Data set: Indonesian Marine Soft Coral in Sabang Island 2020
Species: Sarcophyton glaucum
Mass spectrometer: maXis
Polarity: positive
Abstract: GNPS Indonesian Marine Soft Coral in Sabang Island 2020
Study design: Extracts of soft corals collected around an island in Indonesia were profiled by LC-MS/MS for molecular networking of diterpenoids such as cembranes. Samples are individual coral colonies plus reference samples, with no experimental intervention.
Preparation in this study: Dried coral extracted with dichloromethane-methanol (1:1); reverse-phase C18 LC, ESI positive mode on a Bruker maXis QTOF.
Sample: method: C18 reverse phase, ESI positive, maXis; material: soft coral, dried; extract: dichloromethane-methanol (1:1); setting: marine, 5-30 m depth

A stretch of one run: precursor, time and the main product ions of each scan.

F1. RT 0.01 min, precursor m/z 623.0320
289.9319 5
331.9451 8
351.9515 7
393.9642 19
413.9713 11
415.9666 11
455.9828 15
457.9785 5
475.9903 18
477.9861 31
540.0040 79
541.0077 9
558.0152 26
623.0323 100

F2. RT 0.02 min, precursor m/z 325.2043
81.0402 4
84.9306 6
105.0416 4
119.0631 7
121.0780 7
133.0792 5
150.0831 4
165.1094 5
170.0780 5
204.8720 6
244.9088 5
280.9303 7
323.1541 7
325.2039 100

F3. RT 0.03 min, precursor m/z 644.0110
325.2044 100
326.2070 29
327.2195 54
328.2222 9
339.1837 28
340.1886 8
341.2003 50
342.2022 12
343.2151 24
345.2353 5
602.0206 4
644.0106 7

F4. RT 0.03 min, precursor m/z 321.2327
93.0415 43
95.0578 34
105.0440 37
107.0586 69
119.0621 49
121.0756 87
125.0724 49
133.0775 43
135.0938 44
145.0804 37
147.0949 100
159.0965 59
161.1118 47
173.1129 43

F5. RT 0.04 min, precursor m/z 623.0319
289.9318 5
331.9445 10
351.9508 7
393.9649 18
413.9711 12
415.9668 12
455.9832 17
457.9798 6
475.9897 18
477.9855 32
540.0041 84
541.0067 10
558.0148 28
623.0314 100

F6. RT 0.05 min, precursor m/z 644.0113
325.2043 100
326.2079 22
327.2195 54
328.2248 10
339.1840 25
340.1866 6
341.1997 51
342.2033 11
343.2138 25
344.2170 6
345.2301 5
644.0105 11

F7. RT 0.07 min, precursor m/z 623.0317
289.9312 7
331.9451 10
351.9520 7
393.9638 20
413.9709 13
415.9662 13
455.9837 18
457.9789 6
475.9901 20
477.9858 35
540.0043 88
541.0057 11
558.0153 31
623.0322 100

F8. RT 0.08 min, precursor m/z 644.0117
325.2040 100
326.2064 23
327.2191 53
328.2221 9
339.1841 25
340.1890 5
341.1994 52
342.2042 10
343.2142 22
602.0220 5
644.0123 6

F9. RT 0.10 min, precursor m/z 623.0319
289.9321 6
331.9447 9
351.9526 7
393.9641 19
413.9711 10
415.9658 11
455.9831 17
457.9795 6
475.9907 20
477.9857 33
540.0040 88
541.0067 10
558.0158 28
623.0312 100

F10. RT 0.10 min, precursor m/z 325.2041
81.0417 5
93.0403 4
97.0735 4
105.0453 4
107.0611 4
119.0608 7
121.0769 4
137.0804 4
149.1131 7
173.1132 5
213.1484 6
226.0764 5
323.1931 4
325.2045 100

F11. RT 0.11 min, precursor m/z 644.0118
325.2045 100
326.2071 25
327.2197 52
328.2226 12
339.1850 23
340.1877 7
341.1989 42
342.2040 9
343.2151 22
644.0071 12

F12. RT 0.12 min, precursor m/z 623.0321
289.9305 5
331.9447 10
351.9511 7
393.9640 20
413.9708 12
415.9658 12
455.9820 16
457.9803 6
475.9898 19
477.9852 33
540.0043 84
541.0061 9
558.0148 28
623.0319 100

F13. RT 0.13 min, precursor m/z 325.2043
105.0443 11
119.0601 5
121.0769 4
133.0776 6
144.0657 5
162.1195 5
163.1295 6
180.0784 4
187.1230 4
230.9049 4
240.8953 5
325.2025 100

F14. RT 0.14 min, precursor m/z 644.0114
325.2035 100
326.2061 25
327.2193 56
328.2233 13
339.1835 27
340.1851 6
341.1996 57
342.2025 14
343.2146 26
344.2185 6
345.2323 4
644.0105 10

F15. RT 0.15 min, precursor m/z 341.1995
93.0423 10
105.0429 7
107.0601 10
135.0923 8
136.0899 4
145.0812 5
149.1097 8
159.0930 5
161.1132 5
165.1126 5
173.1157 5
225.0626 5
339.1843 30
341.1983 100

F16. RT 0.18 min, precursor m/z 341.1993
69.0036 5
95.0547 5
105.0417 6
119.0614 6
123.0585 5
135.0925 8
139.0910 5
147.0952 9
159.0937 5
161.1104 6
185.1105 6
236.9077 5
339.1854 36
341.1999 100

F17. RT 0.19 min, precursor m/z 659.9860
325.2046 32
326.2077 16
327.2215 16
339.1853 40
341.1995 100
342.2025 19
343.2147 68
344.2173 15
345.2318 11
353.2011 16
355.1800 90
356.1812 27
357.1914 22
359.2067 10

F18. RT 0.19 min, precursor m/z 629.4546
325.2036 100
326.2079 20
327.2197 43
328.2235 9

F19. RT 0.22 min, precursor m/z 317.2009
138.9493 19
154.9458 18
162.9738 30
172.9589 17
182.9442 59
184.9418 18
190.9709 38
192.9697 21
200.9557 49
201.9569 21
202.9579 18
218.9678 100
219.9693 39
220.9667 30

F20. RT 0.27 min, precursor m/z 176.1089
75.0139 5
82.0353 12
83.0439 18
84.9996 22
96.0545 5
98.0685 20
102.0654 5
114.0660 36
127.0376 9
128.0834 16
142.0638 14
174.0013 5
174.0929 100
176.1078 32

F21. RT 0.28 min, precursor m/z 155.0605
95.0329 22
109.0502 100
110.0578 58
111.0634 8
137.0480 10
155.0603 36

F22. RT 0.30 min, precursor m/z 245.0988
110.0356 10
137.0474 32
150.0565 25
151.0636 8
163.0648 8
168.0711 9
183.0570 7
184.0658 30
186.0808 100
187.0834 8
199.0908 8
209.0760 14
230.0743 25
245.0999 45

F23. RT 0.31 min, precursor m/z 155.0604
68.0181 4
95.0324 20
109.0503 100
110.0577 58
111.0642 6
137.0474 9
155.0607 38

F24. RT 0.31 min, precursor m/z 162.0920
102.0656 13
115.0298 20
116.0257 5
116.0813 5
117.0415 15
127.0319 6
130.0628 5
143.0501 38
144.0588 82
145.0610 11
155.0415 7
162.0917 100

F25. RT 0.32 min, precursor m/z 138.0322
65.0075 2
78.0042 9
78.9905 2
79.0120 10
92.0218 40
93.0286 17
94.0378 40
95.0387 3
96.0179 5
110.0342 14
120.0188 2
125.0225 2
136.0160 2
138.0321 100

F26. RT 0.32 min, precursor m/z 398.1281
146.0391 10
148.0297 5
162.0349 43
163.0374 5
164.0505 100
165.0524 7
172.0191 5
175.0203 5
176.0527 11
177.0580 7
190.0322 7
325.1079 11
368.2328 4
381.1022 6

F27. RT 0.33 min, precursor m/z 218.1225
84.9994 36
105.0427 10
112.9681 6
116.0401 10
119.0590 7
128.0352 7
143.0500 12
144.0580 100
145.0643 9
158.1303 8
178.0325 13
184.1516 68
185.1588 10
216.1793 20

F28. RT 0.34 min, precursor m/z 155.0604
68.0184 4
95.0335 21
109.0504 100
110.0577 50
111.0626 5
137.0478 8
155.0606 43

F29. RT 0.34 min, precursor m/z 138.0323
65.0055 6
78.0049 7
79.0111 5
80.0199 4
92.0217 42
93.0287 10
94.0373 62
96.0165 4
110.0344 16
120.0190 4
136.0178 5
138.0323 100

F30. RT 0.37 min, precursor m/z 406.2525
119.0605 10
133.0767 9
143.0626 8
145.0790 14
149.0746 12
177.0716 9
215.0458 12
344.1765 23
348.2102 11
360.1722 19
362.1871 17
390.2212 12
404.2383 20
406.2530 100

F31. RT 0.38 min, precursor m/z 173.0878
90.8745 14
92.8736 8
98.9742 9
114.0655 17
117.0423 10
128.0276 10
129.0460 8
130.0420 32
143.0508 21
144.0588 100
145.0413 8
155.0431 8
157.0580 12
158.0637 26

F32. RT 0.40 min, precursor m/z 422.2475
83.0204 60
105.0439 74
107.0595 60
119.0599 83
151.0545 75
159.0621 61
173.0778 88
180.0785 57
201.1070 59
374.2224 91
392.2377 65
403.1726 70
406.1963 65
420.2343 100

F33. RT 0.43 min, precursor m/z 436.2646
131.0615 7
135.0575 7
145.0783 10
147.0578 9
149.0728 6
159.0592 7
159.0970 6
163.0531 8
206.1001 7
390.2214 8
404.2380 7
405.1790 10
434.2417 9
436.2648 100

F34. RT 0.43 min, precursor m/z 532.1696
146.0377 11
162.0355 36
163.0412 6
164.0506 100
165.0524 15
176.0513 16
177.0580 11
325.1078 19
341.1064 5
352.0747 8
353.1042 14
381.1006 27
382.1046 7
532.1720 5

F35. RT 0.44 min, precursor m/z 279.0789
92.0214 33
95.0325 5
108.0185 67
110.0350 4
122.0469 9
124.0628 100
125.0652 6
155.9906 49
186.0148 31
204.0268 49
205.0279 4
213.0973 21
279.0788 13

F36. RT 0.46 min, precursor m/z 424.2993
93.0424 6
123.0570 7
125.0359 6
133.0766 8
147.0591 6
149.0750 8
161.0776 7
266.1228 5
392.2742 7
406.1988 6
422.1826 7
422.2474 16
422.2831 48
424.3005 100

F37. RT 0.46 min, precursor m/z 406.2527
93.0425 32
119.0624 23
131.0618 22
135.0572 38
137.0738 24
147.0602 26
159.0598 26
159.0983 36
175.0534 24
197.1136 24
199.0561 24
347.1797 28
360.1785 25
406.2512 100

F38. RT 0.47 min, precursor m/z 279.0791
65.0073 4
92.0211 33
93.0265 5
95.0318 5
108.0183 62
110.0339 4
122.0471 12
124.0626 100
125.0667 8
155.9907 44
186.0145 33
204.0267 49
213.0979 20
279.0784 17

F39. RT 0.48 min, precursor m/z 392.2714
93.0425 13
95.0215 12
107.0588 18
119.0609 13
131.0608 15
133.0786 16
135.0930 12
145.0793 13
157.0795 13
159.0952 15
177.0694 13
390.1908 15
390.2557 20
392.2726 100

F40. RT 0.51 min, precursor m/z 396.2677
95.0228 12
105.0437 15
107.0594 12
119.0612 17
139.0512 13
145.0769 16
155.0651 12
157.0806 14
159.0936 14
185.0794 12
353.1675 13
394.2169 13
394.2529 19
396.2679 100

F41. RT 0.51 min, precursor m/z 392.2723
107.0596 40
119.0601 25
131.0633 26
133.0772 26
145.0795 24
155.0636 18
159.0971 26
171.0614 18
171.0979 28
175.0927 20
187.0935 20
390.1869 28
390.2568 45
392.2724 100

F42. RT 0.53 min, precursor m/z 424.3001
107.0578 5
109.0383 5
111.0547 6
133.0797 5
143.0647 5
147.0589 5
149.0747 6
171.1001 5
189.0721 6
349.1515 5
392.2713 5
422.2468 7
422.2823 5
424.2996 100

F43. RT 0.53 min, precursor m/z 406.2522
93.0429 32
119.0598 33
121.0405 52
133.0785 36
143.0623 34
147.0591 42
149.0399 73
149.0707 44
189.0709 39
191.0531 40
201.1090 34
387.1729 51
404.2302 40
406.2520 100

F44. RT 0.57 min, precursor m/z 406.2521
105.0416 35
107.0597 28
121.0392 31
133.0789 43
137.0740 29
145.0780 32
149.0375 27
161.0762 40
163.0546 42
224.0772 27
361.1914 32
362.1943 57
388.2384 32
406.2506 100

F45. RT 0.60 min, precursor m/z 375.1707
93.0421 11
131.0616 14
133.0789 14
135.0549 13
147.0573 14
148.9979 13
159.0585 20
163.0550 13
183.1024 12
235.0839 12
249.1318 51
373.1519 12
373.1913 91
375.1695 100

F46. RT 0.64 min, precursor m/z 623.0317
289.9315 5
331.9442 7
351.9524 5
373.9566 4
393.9639 14
413.9702 10
415.9671 10
455.9832 11
475.9912 16
477.9856 27
540.0040 74
541.0075 9
558.0149 23
623.0323 100

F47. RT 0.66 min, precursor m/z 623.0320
289.9319 5
331.9452 8
351.9511 7
393.9634 18
413.9716 12
415.9666 11
455.9832 16
457.9801 5
475.9893 18
477.9862 29
540.0042 80
541.0058 9
558.0148 27
623.0312 100

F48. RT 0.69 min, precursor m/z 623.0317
289.9320 7
331.9444 10
351.9518 8
393.9640 18
413.9717 13
415.9664 11
455.9836 16
457.9788 5
475.9897 19
477.9852 30
540.0036 84
541.0061 10
558.0149 28
623.0314 100

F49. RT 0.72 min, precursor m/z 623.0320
289.9321 5
331.9440 9
351.9519 7
393.9644 20
413.9707 12
415.9662 11
455.9836 17
457.9777 5
475.9903 18
477.9857 32
540.0043 81
541.0078 10
558.0158 29
623.0318 100

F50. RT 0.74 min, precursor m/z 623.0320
289.9309 5
331.9448 11
351.9507 7
393.9632 19
413.9708 13
415.9667 11
455.9829 18
457.9806 6
475.9893 18
477.9859 33
540.0045 82
541.0089 10
558.0154 28
623.0322 100

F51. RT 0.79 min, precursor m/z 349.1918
105.0432 88
107.0590 99
109.0386 60
119.0623 71
133.0776 92
135.0567 96
143.0636 78
145.0795 99
147.0941 60
149.0751 100
157.0815 77
161.0764 93
171.0974 75
175.0919 68

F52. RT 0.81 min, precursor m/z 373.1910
91.0257 5
119.0600 6
143.0628 8
145.0785 9
151.0535 5
159.0970 7
161.0760 8
165.0949 8
169.0827 7
173.0742 11
189.0705 5
357.1584 6
371.1766 25
373.1903 100

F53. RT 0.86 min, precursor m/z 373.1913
91.0262 5
119.0624 5
133.0774 5
135.0591 6
135.0953 7
157.0805 4
163.0541 5
165.0933 8
171.0979 6
241.1413 4
247.9178 6
357.2007 6
371.1743 24
373.1898 100

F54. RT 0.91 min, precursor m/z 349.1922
95.0215 61
105.0438 97
107.0586 75
109.0383 67
119.0610 95
121.0405 68
131.0624 62
133.0781 62
135.0565 75
143.0624 74
145.0784 100
149.0740 60
157.0809 80
161.0757 84

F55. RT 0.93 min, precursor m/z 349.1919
105.0433 95
107.0599 76
109.0394 64
119.0612 80
123.0563 62
131.0619 70
133.0782 100
135.0575 71
143.0633 68
145.0792 67
147.0574 64
149.0745 68
157.0801 85
177.0720 72

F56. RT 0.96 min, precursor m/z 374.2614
58.0336 4
107.0597 5
109.0394 4
121.0767 5
133.0775 4
143.0642 4
145.0794 5
159.0957 4
173.0769 6
175.0916 4
185.1142 5
213.1109 5
356.2498 8
374.2616 100

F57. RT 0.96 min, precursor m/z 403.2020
105.0440 5
147.0562 4
189.0693 11
233.0997 6
259.1180 24
260.1227 4
263.1130 3
357.1548 5
359.1764 5
371.1397 5
371.1737 6
373.1566 4
387.1706 6
403.2021 100

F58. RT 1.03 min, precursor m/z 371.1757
105.0427 8
119.0607 9
131.0621 10
143.0638 12
145.0789 9
147.0578 7
149.0742 11
157.0810 10
161.0782 9
173.0785 9
173.1083 6
177.0720 12
355.1732 7
371.1759 100

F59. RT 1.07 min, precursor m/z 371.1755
95.0586 5
105.0430 10
107.0586 8
109.0396 5
123.0574 6
133.0784 5
143.0622 7
146.0788 5
149.0738 7
171.0971 6
247.9184 6
327.2205 6
369.1608 9
371.1756 100

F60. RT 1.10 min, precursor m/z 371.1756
97.0352 4
105.0410 6
119.0590 6
123.0557 4
137.0723 4
143.0592 5
145.0788 8
147.0944 4
163.0535 4
247.9211 5
315.1472 6
355.1757 4
369.1626 8
371.1750 100

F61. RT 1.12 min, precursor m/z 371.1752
95.0583 4
107.0592 3
121.0768 3
133.0781 3
142.0536 3
143.0654 3
145.0787 4
157.0791 3
161.0775 4
171.0966 4
197.0819 3
315.1563 3
369.1539 3
371.1744 100

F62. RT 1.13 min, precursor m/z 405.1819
143.0631 10
233.0994 14
331.1463 10
347.1730 22
357.1549 27
359.1759 16
371.1768 10
373.1494 12
385.1626 11
387.1666 14
389.1862 32
403.1658 31
403.1985 48
405.1833 100

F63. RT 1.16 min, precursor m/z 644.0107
325.2045 100
326.2078 21
327.2195 49
328.2253 16
339.1833 20
340.1836 7
341.2003 49
342.2050 13
343.1781 7
343.2164 19
371.1695 4
602.0236 9
622.0358 6
644.0143 13

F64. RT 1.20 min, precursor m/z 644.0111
325.2041 100
326.2088 22
327.2195 65
328.2206 13
329.2302 5
331.1392 5
339.1844 25
340.1858 8
341.1988 45
342.2022 23
343.2142 31
344.2237 7
602.0236 8
644.0085 11

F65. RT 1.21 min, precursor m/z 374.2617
105.0437 16
107.0597 10
119.0597 10
133.0782 15
143.0630 18
145.0773 17
157.0787 11
161.0765 10
166.0667 26
177.0725 12
185.1136 10
189.0731 11
372.1778 25
374.2611 100

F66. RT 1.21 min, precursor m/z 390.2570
107.0592 18
145.0805 13
159.0582 13
163.0552 20
175.0545 15
177.0703 24
183.0992 13
189.0748 15
233.1014 14
317.1618 23
371.1766 24
373.1914 13
388.1725 22
390.2566 100

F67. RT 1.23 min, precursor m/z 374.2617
105.0434 21
119.0606 17
133.0780 13
143.0630 14
145.0782 17
157.0800 22
159.0972 18
163.0552 15
166.0668 28
167.0713 12
177.0721 51
189.0724 19
372.1788 21
374.2603 100

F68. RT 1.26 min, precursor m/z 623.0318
289.9318 5
331.9448 9
351.9514 7
393.9638 19
413.9714 13
415.9674 11
455.9831 17
457.9802 5
475.9905 19
477.9851 32
540.0043 85
541.0067 9
558.0157 27
623.0314 100

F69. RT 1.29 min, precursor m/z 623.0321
289.9307 6
331.9451 9
351.9509 6
393.9639 16
413.9710 13
415.9671 12
455.9829 17
457.9784 6
475.9897 19
477.9859 34
540.0044 83
541.0079 10
558.0156 27
623.0320 100

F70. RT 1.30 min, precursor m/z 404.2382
119.0596 9
121.0777 6
135.0583 7
177.0737 8
189.0738 8
193.0919 7
205.0950 8
271.0796 7
340.2144 6
358.2297 100
359.1370 10
359.2342 22
373.1552 8
387.1734 9

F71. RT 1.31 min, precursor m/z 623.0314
289.9314 6
331.9439 9
351.9522 7
393.9636 18
413.9707 12
415.9662 11
455.9834 17
457.9786 5
475.9895 18
477.9851 33
540.0040 86
541.0061 9
558.0154 27
623.0320 100

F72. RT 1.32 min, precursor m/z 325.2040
93.0421 9
95.0586 8
105.0440 13
121.0763 14
133.0788 7
139.0532 7
143.0639 11
145.0799 7
147.0971 8
163.0571 9
181.0830 7
183.1003 7
197.0289 9
325.2028 100

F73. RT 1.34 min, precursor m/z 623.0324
289.9323 5
331.9442 9
351.9506 8
393.9643 18
413.9710 13
415.9675 11
455.9812 15
457.9788 5
475.9906 18
477.9861 30
540.0043 82
541.0074 9
558.0158 28
623.0321 100

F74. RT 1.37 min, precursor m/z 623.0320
289.9320 4
331.9449 9
351.9526 7
393.9636 18
413.9701 11
415.9669 11
455.9832 15
457.9774 5
475.9898 18
477.9859 31
540.0040 80
541.0060 8
558.0161 27
623.0313 100

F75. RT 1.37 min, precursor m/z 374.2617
58.0345 20
95.0583 25
105.0429 22
119.0602 31
133.0769 22
147.0935 31
159.0971 20
163.0548 34
165.0700 21
173.0782 19
177.0710 20
217.0698 30
372.1760 29
374.2633 100

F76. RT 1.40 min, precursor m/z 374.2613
93.0423 48
105.0428 65
107.0590 56
119.0618 48
131.0621 52
133.0773 50
135.0567 43
145.0781 55
147.0949 50
161.0766 56
163.0549 65
175.0553 43
247.1168 50
374.2580 100

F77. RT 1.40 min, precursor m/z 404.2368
119.0621 5
163.0556 7
177.0714 5
192.0867 6
193.0918 6
205.0894 7
215.0890 6
271.0812 15
340.2169 5
358.2293 100
359.2334 21
369.1612 4
373.1570 5
387.1722 6

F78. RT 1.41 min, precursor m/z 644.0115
325.2035 100
326.2077 17
327.2180 39
328.2223 9
339.1827 28
341.1981 42
342.2034 9
343.2164 25
602.0222 7
644.0052 14

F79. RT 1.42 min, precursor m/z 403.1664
105.0442 8
133.0793 9
145.0788 10
188.0260 9
192.0845 10
193.0934 8
205.0938 8
271.0819 58
284.1245 9
358.2297 100
359.2354 29
373.1512 11
401.1895 12
403.1649 24

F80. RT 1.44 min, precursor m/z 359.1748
91.0280 2
105.0427 2
107.0593 2
119.0643 2
131.0615 2
133.0770 2
144.0685 2
145.0795 3
157.0791 3
171.0967 3
183.0983 3
357.1606 10
357.1960 9
359.1747 100

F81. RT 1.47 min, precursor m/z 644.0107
325.2036 100
326.2052 17
327.2179 48
328.2214 10
337.1657 5
339.1863 23
341.2008 46
342.2031 16
343.1807 12
343.2149 37
344.2199 6
345.2238 5
602.0248 10
644.0132 8

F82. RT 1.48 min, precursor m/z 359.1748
93.0422 2
105.0433 2
107.0599 3
119.0592 3
133.0769 3
143.0633 2
145.0809 3
157.0804 3
173.1139 2
183.0979 2
197.1145 2
357.1607 8
357.1960 24
359.1744 100

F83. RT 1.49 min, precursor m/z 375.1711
233.0996 100
234.1022 13
247.1167 11
343.1431 28
344.1419 6
373.1897 29
375.1689 10

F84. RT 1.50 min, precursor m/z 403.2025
147.0588 2
189.0694 7
231.1155 2
233.0991 4
247.1142 2
259.1169 16
260.1216 4
273.1358 4
315.1477 2
357.1227 10
369.1570 2
373.1894 4
387.1735 3
403.2033 100

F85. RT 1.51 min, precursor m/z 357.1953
105.0434 3
131.0620 4
133.0394 3
133.0796 4
147.0939 3
157.0809 2
159.0958 4
161.0734 2
213.1141 2
230.1120 2
300.1582 3
355.1788 10
355.2131 4
357.1950 100

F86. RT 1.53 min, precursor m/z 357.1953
105.0436 4
119.0619 3
121.0751 2
123.0567 2
131.0626 5
133.0769 3
136.0528 3
151.0811 4
156.0688 3
157.0817 3
173.0741 3
185.1123 3
355.1789 7
357.1949 100

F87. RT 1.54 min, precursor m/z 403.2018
189.0703 5
233.0972 4
247.1157 4
259.1172 17
271.0796 4
273.1351 4
357.1214 15
359.1379 4
371.1379 4
373.1913 5
387.1704 8
401.1500 4
401.1880 5
403.2032 100

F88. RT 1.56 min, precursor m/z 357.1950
105.0425 4
107.0610 3
121.0764 3
136.0529 7
143.0634 5
145.0785 5
151.0761 13
157.0821 4
161.0760 4
164.0966 3
197.1196 3
299.1826 3
355.1800 10
357.1952 100

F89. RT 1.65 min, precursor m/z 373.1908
105.0441 4
119.0601 5
133.0788 6
165.0722 4
175.0583 4
177.0720 5
187.0958 4
189.0696 4
189.1080 5
231.1248 4
329.1630 5
355.9432 5
371.1758 38
373.1915 100

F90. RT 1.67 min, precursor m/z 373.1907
119.0610 3
131.0623 3
145.0773 3
149.0723 2
157.0812 3
163.0905 4
177.0691 2
185.1170 2
191.0885 3
355.1778 4
355.9463 2
371.1421 3
371.1757 21
373.1901 100

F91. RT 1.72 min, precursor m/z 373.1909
105.0439 1
119.0592 1
143.0639 1
149.0736 1
161.0773 1
173.1119 1
209.1140 1
217.0659 1
315.1484 1
343.1803 1
355.1817 1
357.1903 1
371.1740 11
373.1910 100
